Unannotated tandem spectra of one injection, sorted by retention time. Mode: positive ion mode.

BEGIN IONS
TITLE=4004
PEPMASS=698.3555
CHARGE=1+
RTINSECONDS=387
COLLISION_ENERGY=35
90.0540 533
121.8932 539
210.2249 636
244.2875 561
292.3339 536
311.2959 699
473.3325 532
535.4394 999
644.7993 558
END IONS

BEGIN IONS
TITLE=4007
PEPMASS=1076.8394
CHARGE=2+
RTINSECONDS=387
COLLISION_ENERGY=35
173.4613 124
542.4910 713
543.4947 215
666.4839 606
667.4869 209
725.5574 999
726.5607 373
727.5630 45
1428.1233 190
1429.1245 142
END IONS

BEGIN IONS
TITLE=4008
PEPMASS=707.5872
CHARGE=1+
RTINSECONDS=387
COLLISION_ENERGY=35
86.0970 147
87.1002 38
125.0007 69
127.0048 29
184.0748 999
185.0783 562
186.0793 550
187.0824 195
707.5922 86
END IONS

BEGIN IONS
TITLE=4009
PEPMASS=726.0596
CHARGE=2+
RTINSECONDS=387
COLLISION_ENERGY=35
133.0855 24
146.9814 127
147.3551 37
147.3650 21
173.4580 71
502.4982 45
542.4910 999
543.4941 195
666.4839 769
667.4866 176
END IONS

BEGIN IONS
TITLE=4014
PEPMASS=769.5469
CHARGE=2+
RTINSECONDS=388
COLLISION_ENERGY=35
133.0858 805
173.4595 999
177.1122 455
221.1385 198
229.6525 85
243.1517 89
341.3423 95
761.5330 91
769.5482 329
1345.9575 84
END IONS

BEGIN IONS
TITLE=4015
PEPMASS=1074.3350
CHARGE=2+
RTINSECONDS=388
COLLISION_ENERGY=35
280.2636 117
462.7987 89
502.4987 251
520.5089 164
682.4489 102
722.5493 255
723.0505 235
865.5140 273
866.5170 117
1074.3323 999
END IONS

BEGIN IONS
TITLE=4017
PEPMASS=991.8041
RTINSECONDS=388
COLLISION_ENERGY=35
104.1069 255
123.9941 235
144.1192 338
371.8291 382
404.9442 409
616.5013 999
706.4088 441
725.5579 573
809.5115 893
896.8232 416
END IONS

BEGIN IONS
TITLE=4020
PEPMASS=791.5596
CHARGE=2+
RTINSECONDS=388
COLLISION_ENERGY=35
146.9814 58
173.4616 98
542.4908 512
666.4838 475
725.5572 999
726.5598 25
END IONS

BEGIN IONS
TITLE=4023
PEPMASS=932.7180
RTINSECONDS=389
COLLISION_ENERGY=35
133.0861 295
141.1733 244
174.0524 270
203.8053 291
222.0197 327
272.9529 336
293.2114 999
370.7042 304
458.2502 412
862.9360 359
END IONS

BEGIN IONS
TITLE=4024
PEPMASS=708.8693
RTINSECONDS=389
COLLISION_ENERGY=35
184.0748 272
186.0795 259
227.2025 293
327.0805 204
383.1447 416
439.2071 549
495.2706 999
551.3332 501
607.3972 555
663.4602 871
END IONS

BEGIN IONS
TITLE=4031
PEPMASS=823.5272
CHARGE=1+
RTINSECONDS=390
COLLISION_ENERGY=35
146.9814 75
184.0732 165
493.3887 47
494.3935 58
506.3574 51
510.3876 36
542.4910 562
618.5178 34
666.4838 500
725.5577 999
END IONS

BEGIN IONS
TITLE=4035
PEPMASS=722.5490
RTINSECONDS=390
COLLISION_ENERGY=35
86.0970 206
104.1077 115
184.0747 999
185.0782 176
264.2703 102
280.2657 144
502.5035 241
520.5136 191
693.0170 302
722.5543 823
END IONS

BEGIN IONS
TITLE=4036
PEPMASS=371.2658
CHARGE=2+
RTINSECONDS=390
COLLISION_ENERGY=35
129.0544 202
147.0650 214
173.4594 516
180.9572 189
198.9679 328
264.2688 319
268.2638 137
362.2603 671
362.7620 205
371.2656 999
END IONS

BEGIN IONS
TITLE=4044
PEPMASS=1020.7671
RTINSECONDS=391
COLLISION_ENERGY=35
121.8678 276
129.8768 328
141.1235 312
158.8579 334
259.2406 383
265.2529 385
296.0990 383
396.8458 397
505.7795 416
1020.7687 999
END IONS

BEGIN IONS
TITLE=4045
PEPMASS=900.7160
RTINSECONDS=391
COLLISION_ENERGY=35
103.9593 532
135.9495 734
155.0970 782
162.1043 825
216.0752 818
376.3104 999
END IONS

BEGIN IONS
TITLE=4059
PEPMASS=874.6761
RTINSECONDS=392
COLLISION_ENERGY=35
104.9310 498
208.2330 776
277.2178 818
310.7430 792
416.1594 928
547.3710 862
677.6529 999
END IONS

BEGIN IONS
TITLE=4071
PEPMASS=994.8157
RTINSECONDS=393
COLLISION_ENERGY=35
109.1009 763
133.1010 624
135.1170 755
275.2002 948
277.2157 727
293.2105 620
472.4081 649
478.9357 660
493.3913 999
601.5188 797
END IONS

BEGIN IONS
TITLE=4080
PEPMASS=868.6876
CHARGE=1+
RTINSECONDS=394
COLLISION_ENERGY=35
95.0853 654
111.9291 566
135.9457 735
138.1173 641
374.7762 885
386.1379 913
508.2681 881
836.6063 999
END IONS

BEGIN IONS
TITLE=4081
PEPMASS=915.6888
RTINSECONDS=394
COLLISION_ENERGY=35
242.7562 201
349.7809 189
360.8609 189
385.1918 209
389.2034 161
401.0319 183
485.2809 174
511.0405 180
649.4546 192
915.6863 999
END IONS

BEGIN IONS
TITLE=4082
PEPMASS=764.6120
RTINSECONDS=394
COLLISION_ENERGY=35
227.2005 828
309.2963 999
356.7102 754
372.3272 843
439.3428 787
439.4858 793
554.6528 859
599.4777 970
630.8112 756
704.4096 785
END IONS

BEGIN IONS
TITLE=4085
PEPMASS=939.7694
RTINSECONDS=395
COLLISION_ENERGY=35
335.2199 169
627.4607 154
654.3099 105
683.4470 159
699.4778 125
813.0203 113
851.6003 999
865.6088 148
921.6785 344
927.9354 107
END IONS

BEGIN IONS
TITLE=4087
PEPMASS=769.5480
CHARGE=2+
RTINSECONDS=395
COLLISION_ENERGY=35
133.0858 965
173.4589 999
177.1121 579
221.1386 320
229.6516 133
341.3411 161
385.3686 149
761.5326 192
769.5489 302
960.5954 153
END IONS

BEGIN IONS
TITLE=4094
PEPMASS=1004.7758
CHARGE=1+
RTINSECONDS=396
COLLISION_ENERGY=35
179.1436 409
217.1954 517
277.2165 999
309.9011 482
339.2901 730
351.2542 482
493.3936 595
615.5072 584
673.4968 614
914.6158 573
END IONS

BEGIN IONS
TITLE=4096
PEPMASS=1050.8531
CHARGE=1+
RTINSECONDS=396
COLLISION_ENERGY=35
104.9144 482
209.9087 889
216.1746 767
223.1020 698
224.8808 808
376.1773 809
394.0220 799
444.0354 964
901.4415 999
970.2505 890
END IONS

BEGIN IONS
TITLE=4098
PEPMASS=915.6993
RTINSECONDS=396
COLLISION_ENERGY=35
118.8969 115
128.1332 130
210.0033 142
253.1848 183
338.2905 168
358.0085 170
365.0875 181
675.9741 192
793.3109 193
915.6881 999
END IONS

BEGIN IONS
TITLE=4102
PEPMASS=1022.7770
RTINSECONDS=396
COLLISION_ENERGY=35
109.1012 658
121.1009 410
173.0521 523
232.1439 517
277.2166 762
289.8335 556
303.2048 466
339.2904 741
493.3899 999
615.5003 932
END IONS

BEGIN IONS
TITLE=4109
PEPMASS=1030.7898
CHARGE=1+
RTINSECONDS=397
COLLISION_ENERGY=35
112.0097 268
124.9604 252
143.1431 320
187.2091 344
194.9520 348
267.1680 478
459.0054 418
781.4011 423
1001.1324 404
1030.7931 999
END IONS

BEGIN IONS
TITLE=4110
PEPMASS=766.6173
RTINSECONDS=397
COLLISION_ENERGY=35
140.9427 675
184.0734 999
241.8075 676
255.2310 737
255.7961 669
326.7061 724
362.2642 650
490.9302 732
493.3495 832
577.9902 729
END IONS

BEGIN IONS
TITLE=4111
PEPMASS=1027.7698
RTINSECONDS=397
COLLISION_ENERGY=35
199.1936 88
214.7518 81
245.9411 84
341.0376 91
451.7607 79
522.2971 92
547.8682 94
582.8669 96
598.7876 85
1027.7740 999
END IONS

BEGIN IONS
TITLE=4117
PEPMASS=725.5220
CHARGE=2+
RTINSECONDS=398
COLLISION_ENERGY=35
133.0858 815
173.4604 999
177.1122 417
199.1255 119
221.1384 271
309.1915 115
542.4911 192
666.4850 145
717.0067 111
1168.8481 108
END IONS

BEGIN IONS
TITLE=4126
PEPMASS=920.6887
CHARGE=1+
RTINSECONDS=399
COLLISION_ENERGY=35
133.0859 999
356.1682 468
664.9954 507
756.8557 577
831.5842 450
841.7292 617
904.6642 533
END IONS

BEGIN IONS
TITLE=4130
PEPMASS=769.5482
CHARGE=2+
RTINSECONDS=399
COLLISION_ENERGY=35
133.0859 999
147.3559 144
173.4565 162
173.4657 104
177.1122 481
199.1253 107
221.1385 269
385.3683 126
769.5480 166
1257.9103 103
END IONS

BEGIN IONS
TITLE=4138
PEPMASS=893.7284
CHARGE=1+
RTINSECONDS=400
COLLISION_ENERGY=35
95.1054 382
105.1382 673
134.0252 716
211.0362 946
390.2691 999
457.9091 997
593.7137 897
659.0886 979
END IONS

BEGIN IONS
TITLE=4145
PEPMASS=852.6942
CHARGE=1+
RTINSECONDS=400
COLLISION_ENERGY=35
227.1284 999
246.9577 508
409.2448 523
438.1147 476
493.3867 606
507.3672 765
509.3856 525
533.3828 611
601.5187 712
771.6080 821
END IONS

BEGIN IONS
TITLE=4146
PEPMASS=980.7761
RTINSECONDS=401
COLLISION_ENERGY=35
109.1012 999
173.1329 722
210.9189 593
306.7103 569
339.2896 570
507.3671 671
548.6335 613
591.4996 799
753.4990 640
850.5961 614
END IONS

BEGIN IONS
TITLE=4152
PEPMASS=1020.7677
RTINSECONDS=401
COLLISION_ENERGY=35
132.9532 414
143.9695 391
277.2168 632
283.8454 479
293.2112 999
532.3445 497
631.4954 782
740.6425 587
823.3414 519
1020.7759 719
END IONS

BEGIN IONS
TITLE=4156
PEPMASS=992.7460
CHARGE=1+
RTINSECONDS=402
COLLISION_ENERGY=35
133.0859 999
172.2121 353
177.1119 458
189.9912 342
377.2302 327
462.9949 404
564.8798 419
567.5754 365
905.6398 470
976.7234 379
END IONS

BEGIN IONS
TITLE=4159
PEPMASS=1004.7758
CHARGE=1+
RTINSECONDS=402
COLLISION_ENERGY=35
179.1432 879
277.2156 966
348.2206 743
387.9272 819
411.7421 795
499.1579 875
602.7353 830
615.4985 999
786.6604 937
806.7916 870
END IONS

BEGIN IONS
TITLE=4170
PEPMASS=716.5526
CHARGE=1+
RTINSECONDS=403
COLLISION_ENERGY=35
86.0970 57
89.0602 46
125.0006 54
133.0869 28
177.1129 31
184.0748 999
185.0783 144
END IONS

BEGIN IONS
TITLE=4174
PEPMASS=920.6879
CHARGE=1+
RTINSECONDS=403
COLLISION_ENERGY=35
133.0859 999
166.0658 551
203.9286 497
390.6679 574
445.4130 752
456.8252 637
566.5629 604
591.4969 614
745.2156 733
884.3292 706
END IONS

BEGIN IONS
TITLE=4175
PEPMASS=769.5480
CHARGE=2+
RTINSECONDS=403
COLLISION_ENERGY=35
133.0859 798
173.4615 999
177.1123 254
221.1387 118
229.6519 85
341.3416 131
353.2192 89
385.3684 105
769.5512 175
1092.6774 106
END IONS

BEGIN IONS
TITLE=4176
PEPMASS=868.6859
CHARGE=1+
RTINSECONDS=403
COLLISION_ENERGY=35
109.1012 802
278.9564 536
303.7076 796
435.5208 567
493.3894 999
516.0132 559
610.9468 542
634.1063 558
771.2505 631
780.5480 968
END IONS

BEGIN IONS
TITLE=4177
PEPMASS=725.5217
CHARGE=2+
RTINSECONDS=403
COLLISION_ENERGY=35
133.0859 999
173.4556 444
173.4653 530
177.1122 520
199.1255 128
221.1385 313
341.3423 151
725.5237 129
872.5518 151
916.5756 136
END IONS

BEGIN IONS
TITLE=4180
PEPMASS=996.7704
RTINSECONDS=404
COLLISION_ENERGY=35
121.1011 733
131.0855 667
147.1164 680
162.1449 682
169.1231 631
214.8210 854
315.2856 754
339.2895 865
659.8492 999
855.2856 961
END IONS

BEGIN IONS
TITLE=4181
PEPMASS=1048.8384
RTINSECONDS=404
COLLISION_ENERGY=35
106.0033 440
113.8623 579
116.1434 587
229.0106 747
293.2088 896
352.3466 999
497.3201 837
523.3901 957
958.6402 995
END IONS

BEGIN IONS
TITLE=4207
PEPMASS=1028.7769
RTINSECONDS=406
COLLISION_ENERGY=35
107.0086 54
126.0417 72
136.0181 78
179.8113 79
624.4534 100
743.0588 108
995.4870 106
1028.7780 999
END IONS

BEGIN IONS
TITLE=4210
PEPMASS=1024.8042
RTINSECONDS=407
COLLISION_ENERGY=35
105.1408 537
121.1012 644
133.1010 639
231.0865 778
349.4180 881
353.9337 900
617.3039 832
668.0419 886
938.9761 999
1004.7570 928
END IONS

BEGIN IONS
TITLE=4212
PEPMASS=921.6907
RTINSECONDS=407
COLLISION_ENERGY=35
133.0858 152
205.8524 62
249.3052 58
256.2124 68
354.8145 64
467.3055 68
668.4986 82
727.5725 222
901.3694 77
921.6835 999
END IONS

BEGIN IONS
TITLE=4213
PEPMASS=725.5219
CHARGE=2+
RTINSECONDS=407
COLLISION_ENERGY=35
133.0859 698
173.4627 999
177.1122 325
199.1257 159
221.1387 170
229.6518 111
283.1741 80
353.2184 92
542.4899 86
1004.6106 85
END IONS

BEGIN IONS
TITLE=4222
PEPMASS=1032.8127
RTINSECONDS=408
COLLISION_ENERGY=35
114.0679 541
133.0411 517
139.1264 681
245.8504 865
362.3143 999
372.0520 932
595.1848 755
691.7113 885
784.7629 872
791.6186 912
END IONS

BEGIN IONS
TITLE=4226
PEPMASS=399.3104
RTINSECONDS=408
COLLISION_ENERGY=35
71.0856 112
126.9509 65
138.9652 62
296.2955 82
399.3091 999
END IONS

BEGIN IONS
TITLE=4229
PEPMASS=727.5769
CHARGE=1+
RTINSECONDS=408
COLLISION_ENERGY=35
86.0970 137
89.0602 21
146.9828 227
522.5292 97
544.5112 492
668.4366 22
668.5052 866
727.5789 999
END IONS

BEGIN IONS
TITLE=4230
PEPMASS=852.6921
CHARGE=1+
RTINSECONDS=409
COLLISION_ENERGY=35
227.1283 615
261.2216 497
493.3899 999
509.3825 506
511.4007 526
517.3868 628
547.7367 470
566.0757 460
601.5209 589
771.6128 611
END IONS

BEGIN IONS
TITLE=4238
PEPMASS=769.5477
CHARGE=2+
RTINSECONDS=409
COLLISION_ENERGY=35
133.0858 999
147.3548 245
147.3661 164
173.4567 408
173.4661 206
177.1122 526
221.1383 263
334.2804 141
761.0342 141
769.5441 323
END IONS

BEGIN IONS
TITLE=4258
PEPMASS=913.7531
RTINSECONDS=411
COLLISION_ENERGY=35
95.0858 462
143.9251 755
186.9017 738
190.8997 766
193.9688 950
260.0805 902
269.8138 929
446.9503 999
814.4113 875
822.7809 958
END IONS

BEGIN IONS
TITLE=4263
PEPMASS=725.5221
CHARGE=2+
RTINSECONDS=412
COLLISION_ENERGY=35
133.0858 852
134.0893 144
173.4595 999
177.1123 437
199.1255 234
221.1385 276
341.3429 178
717.5037 139
718.0099 128
1169.8634 112
END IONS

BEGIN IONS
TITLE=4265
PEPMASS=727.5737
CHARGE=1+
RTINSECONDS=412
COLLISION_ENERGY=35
86.0970 145
89.0603 62
146.9828 287
522.5290 92
544.5112 508
668.5053 905
727.5786 999
END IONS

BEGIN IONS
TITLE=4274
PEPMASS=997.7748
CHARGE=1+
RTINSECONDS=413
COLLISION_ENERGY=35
107.9365 479
107.9658 567
121.8464 728
182.8934 676
374.0726 906
488.5396 922
630.1058 897
669.8472 999
696.5730 987
END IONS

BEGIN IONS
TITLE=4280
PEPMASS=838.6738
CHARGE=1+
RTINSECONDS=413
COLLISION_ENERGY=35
91.9622 106
101.9952 139
132.9255 172
194.0603 218
227.2007 999
252.9905 210
341.7921 201
402.1992 245
521.3340 232
END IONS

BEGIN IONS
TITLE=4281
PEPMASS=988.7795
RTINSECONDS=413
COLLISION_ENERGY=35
183.1007 398
275.2010 449
277.2164 831
293.2104 604
413.2783 398
613.4803 989
615.4965 999
631.4971 525
643.4556 440
900.6641 540
END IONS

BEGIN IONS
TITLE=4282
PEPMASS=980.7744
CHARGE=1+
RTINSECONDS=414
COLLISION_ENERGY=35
109.1012 577
275.2001 615
293.2114 589
489.3599 550
493.3897 984
601.5200 601
617.5148 999
629.4758 660
631.4943 555
909.7131 590
END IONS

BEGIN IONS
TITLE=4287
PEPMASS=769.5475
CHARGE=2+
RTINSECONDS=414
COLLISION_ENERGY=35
133.0859 674
173.4603 999
177.1123 279
221.1385 204
341.3418 85
385.3688 108
634.8923 73
769.5498 230
1048.6395 77
1169.8568 79
END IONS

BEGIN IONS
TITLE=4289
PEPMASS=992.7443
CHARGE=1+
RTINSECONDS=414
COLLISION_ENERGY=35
133.0859 823
293.2136 373
320.8073 284
365.0804 276
493.3866 277
552.4694 345
617.5164 386
618.5180 999
644.2490 306
976.7213 544
END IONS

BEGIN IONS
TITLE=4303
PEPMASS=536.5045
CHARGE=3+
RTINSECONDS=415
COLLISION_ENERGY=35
167.0555 89
173.4635 115
262.2532 999
280.2637 120
299.0620 528
344.9773 91
415.0377 114
500.4840 83
503.1086 147
518.4937 485
END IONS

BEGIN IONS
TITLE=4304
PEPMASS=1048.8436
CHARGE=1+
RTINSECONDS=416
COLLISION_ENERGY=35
103.1403 407
107.1074 381
168.1098 608
180.1363 624
180.8432 559
226.1449 899
341.3651 731
414.3746 875
780.5499 999
862.3452 761
END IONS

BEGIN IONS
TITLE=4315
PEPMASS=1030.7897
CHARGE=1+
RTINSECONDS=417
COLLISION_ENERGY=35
105.0697 336
109.0282 317
156.1821 400
210.0409 524
219.8605 489
235.9558 480
244.2035 467
273.2208 534
485.9859 548
1030.8024 999
END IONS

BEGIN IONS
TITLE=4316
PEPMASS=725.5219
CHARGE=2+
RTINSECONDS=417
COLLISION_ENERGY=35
133.0859 999
134.0894 190
173.4541 147
173.4634 647
177.1122 403
221.1386 271
353.2174 92
717.5106 151
872.5372 85
1213.8856 87
END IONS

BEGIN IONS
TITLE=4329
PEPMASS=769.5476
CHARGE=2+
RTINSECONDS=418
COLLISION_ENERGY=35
133.0858 999
134.0892 90
173.4554 415
173.4650 602
177.1121 419
221.1384 241
341.3418 151
761.0342 94
769.5499 350
916.5669 104
END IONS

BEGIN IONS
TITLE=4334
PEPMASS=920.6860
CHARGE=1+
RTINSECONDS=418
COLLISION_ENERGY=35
133.0856 649
533.1758 394
667.4553 504
833.5901 999
839.2557 493
850.7009 424
875.4896 860
903.6689 802
904.6639 659
918.6096 464
END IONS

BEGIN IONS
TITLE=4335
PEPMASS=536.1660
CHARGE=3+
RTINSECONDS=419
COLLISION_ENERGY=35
149.0449 190
262.2531 890
264.2687 217
281.0512 263
299.0619 999
344.9771 168
415.0375 312
503.1082 351
518.4934 582
519.1390 132
END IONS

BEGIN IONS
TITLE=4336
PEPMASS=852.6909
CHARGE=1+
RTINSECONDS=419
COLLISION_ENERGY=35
217.0409 336
339.2879 328
493.3878 627
505.3515 668
510.1641 340
510.2861 333
539.4813 345
583.1572 412
591.6111 347
852.6938 999
END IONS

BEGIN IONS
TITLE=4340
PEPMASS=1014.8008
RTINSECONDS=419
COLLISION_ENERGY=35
189.0257 728
315.0716 735
457.4011 730
515.2050 837
539.5415 999
622.7211 825
662.8347 786
783.7499 811
889.5311 746
964.3900 785
END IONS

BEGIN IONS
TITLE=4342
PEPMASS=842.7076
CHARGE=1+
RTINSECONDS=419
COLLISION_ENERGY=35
142.8935 604
159.0123 499
174.1705 489
228.2036 532
284.8217 585
401.1904 662
417.7407 663
467.3763 650
491.3770 999
554.5857 618
END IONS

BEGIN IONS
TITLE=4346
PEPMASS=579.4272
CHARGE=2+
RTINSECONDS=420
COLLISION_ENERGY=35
117.0909 183
133.0858 999
168.8478 143
173.4564 625
173.4655 537
177.1122 460
221.1386 439
397.2432 138
545.4559 135
920.7010 134
END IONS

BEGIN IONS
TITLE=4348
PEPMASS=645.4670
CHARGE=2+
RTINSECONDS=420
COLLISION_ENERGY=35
131.0701 110
133.0858 875
173.4570 999
173.4667 407
177.1118 348
221.1389 157
265.1644 160
629.4775 222
785.4878 107
1181.7731 120
END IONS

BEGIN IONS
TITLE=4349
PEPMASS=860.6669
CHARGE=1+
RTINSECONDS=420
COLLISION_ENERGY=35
124.9997 82
133.0858 123
177.1121 39
184.0734 999
341.3397 26
341.3676 29
342.3459 30
416.8834 26
708.4690 24
844.6447 61
END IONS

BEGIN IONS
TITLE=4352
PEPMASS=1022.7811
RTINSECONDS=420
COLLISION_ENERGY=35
159.1162 510
231.2072 506
493.1164 546
493.3888 999
496.2097 561
527.9050 657
543.3656 509
603.4045 599
945.4857 664
1022.7746 722
END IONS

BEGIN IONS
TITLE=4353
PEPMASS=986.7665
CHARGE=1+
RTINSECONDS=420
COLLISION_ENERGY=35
105.0698 459
107.0855 690
109.1011 723
275.1995 823
277.2169 999
473.0171 468
613.4862 666
627.4643 453
629.4774 934
873.6948 511
END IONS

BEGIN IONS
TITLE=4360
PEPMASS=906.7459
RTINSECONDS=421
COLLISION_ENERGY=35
133.0859 999
139.8572 559
172.1752 725
177.1120 793
178.1487 542
296.1875 699
415.5032 809
568.1233 731
575.0291 717
730.5154 697
END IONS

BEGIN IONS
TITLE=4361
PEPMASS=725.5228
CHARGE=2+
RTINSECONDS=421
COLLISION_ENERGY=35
133.0858 999
173.4617 281
177.1121 355
199.1256 158
221.1382 260
341.3417 155
353.2173 138
717.5110 125
725.5208 126
916.5668 125
END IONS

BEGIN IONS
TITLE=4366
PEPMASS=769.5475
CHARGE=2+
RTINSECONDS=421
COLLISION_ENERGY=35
133.0858 999
173.4572 675
173.4667 268
175.0966 98
177.1121 411
184.0736 125
221.1382 255
265.1647 107
341.3419 151
769.5466 288
END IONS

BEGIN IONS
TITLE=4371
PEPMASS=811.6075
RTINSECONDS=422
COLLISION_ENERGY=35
184.0736 242
217.8925 52
262.8924 58
360.9705 62
467.3722 73
493.3864 61
529.3480 63
571.2893 52
576.5062 78
811.6039 999
END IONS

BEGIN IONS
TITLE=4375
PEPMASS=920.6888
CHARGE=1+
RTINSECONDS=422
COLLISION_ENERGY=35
133.0858 811
177.1123 514
189.8325 522
237.1291 595
352.8256 550
401.3652 597
560.2090 561
868.7138 999
903.6690 707
904.6627 698
END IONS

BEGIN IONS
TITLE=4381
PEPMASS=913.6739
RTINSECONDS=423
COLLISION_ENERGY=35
135.9126 117
178.8265 138
200.8866 144
240.8323 135
276.1940 147
366.1525 143
468.1346 159
825.5836 636
895.6630 238
913.6769 999
END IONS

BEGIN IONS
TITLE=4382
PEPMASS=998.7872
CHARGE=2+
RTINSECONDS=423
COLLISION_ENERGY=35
173.4598 999
281.0515 150
285.0099 356
299.0618 411
355.0706 868
356.0711 164
359.0293 421
371.1026 357
429.0894 270
445.1213 202
END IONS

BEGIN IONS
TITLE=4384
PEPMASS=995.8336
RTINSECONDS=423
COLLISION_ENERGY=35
103.0183 462
121.1011 400
135.1166 533
140.9268 470
159.1998 509
163.8380 532
178.9855 531
338.7637 999
409.2372 633
979.1422 706
END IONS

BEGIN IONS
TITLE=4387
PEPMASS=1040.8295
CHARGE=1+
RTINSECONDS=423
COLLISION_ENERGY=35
100.0788 512
159.0651 785
201.1424 781
243.2044 730
592.0710 834
625.7729 999
END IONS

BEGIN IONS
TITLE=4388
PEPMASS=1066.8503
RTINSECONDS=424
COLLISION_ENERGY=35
109.1017 504
116.0094 552
118.8438 564
176.1417 628
324.3291 799
331.3746 719
599.3860 853
919.9915 999
920.0923 767
1038.0953 979
END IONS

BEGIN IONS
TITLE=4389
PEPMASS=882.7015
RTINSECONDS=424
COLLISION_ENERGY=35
95.0854 999
218.1604 609
279.0031 679
346.0155 730
440.9680 648
478.0504 680
496.3658 736
519.4402 964
565.4120 644
781.0972 632
END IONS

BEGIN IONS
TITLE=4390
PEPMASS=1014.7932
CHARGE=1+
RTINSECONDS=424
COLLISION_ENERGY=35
127.8316 604
133.0367 622
172.0167 624
284.9997 742
351.6681 964
417.6721 846
431.2267 951
457.4959 999
583.8903 970
997.4377 983
END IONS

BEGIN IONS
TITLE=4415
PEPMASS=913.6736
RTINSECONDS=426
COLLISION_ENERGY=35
513.3559 156
601.4442 68
633.5737 61
725.4953 82
737.4973 805
753.4913 65
807.5756 318
825.5856 999
895.6656 144
913.6730 659
END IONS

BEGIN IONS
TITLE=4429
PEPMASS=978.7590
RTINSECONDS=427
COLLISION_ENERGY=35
109.1013 825
135.1170 911
151.1120 829
277.2169 999
339.2906 839
493.3911 888
599.5047 902
615.4991 845
617.5146 777
893.7248 759
END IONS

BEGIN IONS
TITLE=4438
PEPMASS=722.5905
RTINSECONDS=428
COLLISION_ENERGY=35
89.0601 704
105.9295 522
111.0141 570
184.0746 999
185.0784 626
227.2027 584
325.0071 596
409.4183 583
609.6412 590
708.2619 671
END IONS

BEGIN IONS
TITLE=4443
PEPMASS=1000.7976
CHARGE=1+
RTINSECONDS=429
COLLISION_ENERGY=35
109.1012 761
121.1011 999
123.1169 568
147.1169 710
227.1289 557
249.0236 530
287.7990 574
467.3750 683
599.5035 646
671.4799 704
END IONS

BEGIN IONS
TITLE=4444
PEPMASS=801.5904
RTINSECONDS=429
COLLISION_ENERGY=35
137.0081 34
173.0360 34
184.0733 999
248.2497 40
271.2361 41
433.2187 47
596.0181 42
755.5770 75
789.3419 45
801.5812 391
END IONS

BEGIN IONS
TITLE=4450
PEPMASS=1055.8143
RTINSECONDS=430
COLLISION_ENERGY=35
145.0737 543
151.8846 589
161.1328 741
208.1241 781
231.0502 753
285.9439 806
339.3172 999
627.7158 827
936.0093 914
1053.6891 958
END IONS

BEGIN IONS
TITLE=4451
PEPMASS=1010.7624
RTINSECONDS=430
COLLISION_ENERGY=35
105.0699 575
107.0855 552
109.1011 746
133.0859 672
261.2211 740
277.2162 999
293.2110 511
339.2906 662
493.3900 648
601.5184 637
END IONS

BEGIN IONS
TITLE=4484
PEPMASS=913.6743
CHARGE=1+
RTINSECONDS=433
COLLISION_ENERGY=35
513.3560 139
601.4455 139
655.4555 137
673.4653 285
685.4655 213
712.5627 130
807.5758 304
825.5849 999
895.6642 236
913.6715 844
END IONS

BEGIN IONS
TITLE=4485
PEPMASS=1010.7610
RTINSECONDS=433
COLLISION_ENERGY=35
109.1011 304
121.1014 173
133.0856 220
135.1167 191
277.2160 258
493.3880 217
514.0765 172
601.5158 258
852.5185 172
1010.7509 999
END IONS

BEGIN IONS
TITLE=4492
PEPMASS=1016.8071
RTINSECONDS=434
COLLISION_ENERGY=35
149.1322 999
159.0790 727
166.1060 732
208.9451 763
222.9634 758
227.1798 735
254.1801 791
375.0648 974
615.4971 795
1016.8045 913
END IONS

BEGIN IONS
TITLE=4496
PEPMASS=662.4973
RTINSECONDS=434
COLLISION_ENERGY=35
128.9717 109
129.8592 124
136.0618 999
179.0304 117
232.1057 139
321.2409 142
401.1321 131
551.1650 157
662.4944 482
END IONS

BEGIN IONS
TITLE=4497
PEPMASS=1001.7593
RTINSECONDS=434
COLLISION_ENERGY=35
99.0774 57
100.1398 50
140.1085 69
155.9057 82
156.8579 80
181.1542 78
913.6705 739
983.7488 173
1001.7588 999
END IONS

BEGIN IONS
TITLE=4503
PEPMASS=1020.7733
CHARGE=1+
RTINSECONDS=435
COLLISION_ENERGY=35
157.1778 621
160.1885 544
176.9891 554
207.1907 598
630.6796 678
640.8978 619
676.4051 683
807.5290 646
842.3901 685
1020.7693 999
END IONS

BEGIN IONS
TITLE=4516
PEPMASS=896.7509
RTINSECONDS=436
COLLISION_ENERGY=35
106.8929 525
108.0507 539
113.8998 643
123.9527 623
186.0578 841
189.0806 907
192.8077 923
428.0559 999
END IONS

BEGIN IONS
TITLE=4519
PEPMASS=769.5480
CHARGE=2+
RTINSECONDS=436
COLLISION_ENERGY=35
133.0858 558
173.4538 185
173.4631 999
177.1121 315
184.0733 381
221.1389 128
355.7935 93
385.3686 128
761.5411 92
1048.6443 88
END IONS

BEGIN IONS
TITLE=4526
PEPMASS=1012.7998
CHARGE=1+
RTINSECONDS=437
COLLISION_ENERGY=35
109.1011 678
133.0855 999
195.1884 661
255.0400 684
279.3454 653
467.3746 844
511.4944 731
589.4843 947
594.2194 698
743.5757 763
END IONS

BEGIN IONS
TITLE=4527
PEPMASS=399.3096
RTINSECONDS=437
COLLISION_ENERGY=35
78.0428 102
111.0442 111
399.3089 999
END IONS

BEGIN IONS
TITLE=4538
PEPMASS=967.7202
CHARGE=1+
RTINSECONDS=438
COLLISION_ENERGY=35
335.2195 128
567.3999 49
597.3770 62
655.4910 201
791.5352 74
849.6201 52
861.6151 49
879.6305 999
949.7086 268
967.7193 768
END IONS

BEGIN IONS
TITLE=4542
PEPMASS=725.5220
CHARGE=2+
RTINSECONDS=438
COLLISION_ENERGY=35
133.0858 936
173.4605 999
177.1123 379
199.1260 138
221.1387 184
353.2158 118
385.3695 136
717.5090 127
725.5212 137
1172.4771 125
END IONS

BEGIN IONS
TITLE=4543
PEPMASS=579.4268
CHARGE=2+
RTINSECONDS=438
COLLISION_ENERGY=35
133.0859 999
147.3549 291
147.3651 180
147.3747 145
155.0990 145
173.4587 635
177.1121 465
199.1256 153
221.1384 233
450.2752 133
END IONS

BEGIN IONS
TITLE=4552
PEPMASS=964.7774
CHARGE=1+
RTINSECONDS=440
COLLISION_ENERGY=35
335.2199 60
565.3871 109
653.4758 111
777.5277 106
789.5280 613
805.5246 64
847.6052 56
859.6050 309
877.6161 999
947.6940 174
END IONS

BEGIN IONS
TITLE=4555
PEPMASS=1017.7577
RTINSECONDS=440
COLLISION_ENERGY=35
107.0927 101
114.9414 91
313.3011 160
326.7342 146
410.8237 179
520.7661 167
929.6658 612
938.9702 167
1017.7555 999
END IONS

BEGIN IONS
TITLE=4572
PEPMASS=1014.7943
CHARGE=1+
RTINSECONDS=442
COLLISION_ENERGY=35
139.0302 600
184.8402 732
268.9284 822
515.0846 845
536.7222 881
599.5007 999
END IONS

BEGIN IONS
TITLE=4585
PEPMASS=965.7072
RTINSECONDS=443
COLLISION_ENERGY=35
565.3860 110
653.4750 150
725.4973 199
737.4971 123
764.5933 91
789.5284 227
859.6066 313
877.6163 999
947.6964 271
965.7051 566
END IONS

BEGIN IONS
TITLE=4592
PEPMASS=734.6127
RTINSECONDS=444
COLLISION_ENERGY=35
86.0964 46
124.9999 50
184.0734 999
185.0768 27
END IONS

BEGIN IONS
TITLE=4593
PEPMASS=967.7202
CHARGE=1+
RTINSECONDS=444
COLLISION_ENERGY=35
335.2197 141
597.3770 54
655.4900 207
727.5085 76
797.5889 54
827.6018 62
861.6117 53
879.6304 968
949.7086 390
967.7175 999
END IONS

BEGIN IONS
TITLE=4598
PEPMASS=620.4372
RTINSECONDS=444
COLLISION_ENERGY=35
87.0441 194
89.0596 618
133.0858 589
177.1125 183
227.2008 430
233.1898 201
239.1490 270
277.2163 249
603.4096 487
620.4420 999
END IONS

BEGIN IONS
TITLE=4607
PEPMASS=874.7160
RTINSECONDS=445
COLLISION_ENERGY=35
184.0734 592
347.2701 224
402.2740 188
502.2129 244
571.5255 674
641.4450 249
695.5178 384
754.5897 999
828.5283 205
871.4814 237
END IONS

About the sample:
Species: Homo sapiens
Acquired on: Obitrap ID-X Tribrid
Clinical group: deceased body donor
Time: 2-10 days (fresh, pre-placement)
Material: tibial bone
Method: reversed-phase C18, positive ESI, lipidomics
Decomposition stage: Fresh
Dataset: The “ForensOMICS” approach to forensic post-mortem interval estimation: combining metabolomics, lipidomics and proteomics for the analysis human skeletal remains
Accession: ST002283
